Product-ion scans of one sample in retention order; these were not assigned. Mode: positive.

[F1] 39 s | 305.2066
mass/charge:
86.094, 95.049, 97.064, 98.060, 123.043, 123.079, 125.071, 127.040, 128.104, 142.120, 164.107, 166.097, 167.117, 181.134, 195.112, 223.141, 251.175, 252.179
height:
9, 4, 4, 7, 5, 6, 31, 7, 6, 6, 30, 5, 25, 6, 100, 5, 31, 8

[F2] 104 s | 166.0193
mass/charge:
71.930, 80.049, 81.033, 84.960, 98.977, 105.044, 106.031, 106.056, 108.046, 111.009, 123.075, 133.040, 134.046, 135.053, 137.016, 138.024, 166.019
height:
5, 8, 4, 14, 5, 5, 4, 4, 4, 5, 8, 7, 49, 4, 45, 10, 100

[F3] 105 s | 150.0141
mass/charge:
80.049, 94.065, 99.008, 105.035, 108.080, 109.087, 110.003, 115.053, 116.061, 122.019, 122.064, 133.039, 134.048, 136.075, 137.017, 137.082, 138.000, 138.024
height:
13, 26, 5, 7, 100, 11, 8, 43, 30, 5, 5, 7, 19, 7, 39, 41, 7, 9

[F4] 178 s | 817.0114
mass/charge:
221.019, 223.016, 238.986, 240.982, 419.004, 420.008, 421.001, 422.005, 423.001
height:
8, 4, 8, 6, 100, 13, 87, 14, 20

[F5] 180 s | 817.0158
mass/charge:
221.020, 238.984, 240.982, 419.005, 420.007, 421.002, 422.006, 422.999
height:
10, 11, 5, 100, 14, 85, 10, 20

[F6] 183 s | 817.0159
mass/charge:
221.019, 238.984, 240.982, 419.005, 420.009, 421.002, 422.006, 422.999
height:
12, 8, 6, 100, 14, 91, 11, 21

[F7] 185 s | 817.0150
mass/charge:
221.020, 238.986, 240.983, 419.006, 420.008, 421.003, 422.007, 423.000
height:
9, 9, 5, 100, 15, 89, 11, 21

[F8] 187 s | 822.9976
mass/charge:
163.016, 198.992, 221.019, 223.015, 238.989, 240.982, 242.982, 277.006, 295.017, 419.004, 420.008, 421.003, 422.004, 422.999, 424.004, 424.999, 452.942
height:
7, 8, 6, 12, 7, 10, 5, 4, 5, 21, 10, 100, 34, 81, 19, 16, 4

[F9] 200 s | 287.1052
mass/charge:
172.062, 180.082, 198.096, 208.077, 224.073, 225.077, 226.088, 227.092, 269.093
height:
5, 28, 5, 16, 45, 14, 100, 9, 10

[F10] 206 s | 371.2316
mass/charge:
89.061, 133.088, 134.092, 177.115
height:
100, 70, 5, 13

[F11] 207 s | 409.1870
mass/charge:
349.186, 350.193, 407.193, 409.189
height:
33, 5, 100, 33

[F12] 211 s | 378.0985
mass/charge:
84.081, 131.045, 136.077, 137.085, 149.070, 154.087, 165.013, 166.016, 168.049, 170.046, 193.045, 196.988, 211.056, 232.100, 299.081, 301.092, 345.118, 378.098
height:
6, 6, 51, 43, 6, 9, 50, 6, 100, 6, 20, 9, 33, 6, 8, 5, 35, 25

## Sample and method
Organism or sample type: Homo sapiens
MS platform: maXis
Run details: method: C18 RP-UHPLC, positive ESI, Bruker maXis Impact HD; extract: 90% ethanol, resuspended in 50% methanol; material: feces (swab extract)
Title: feeding study
Keywords: human, fecal, swab wash test
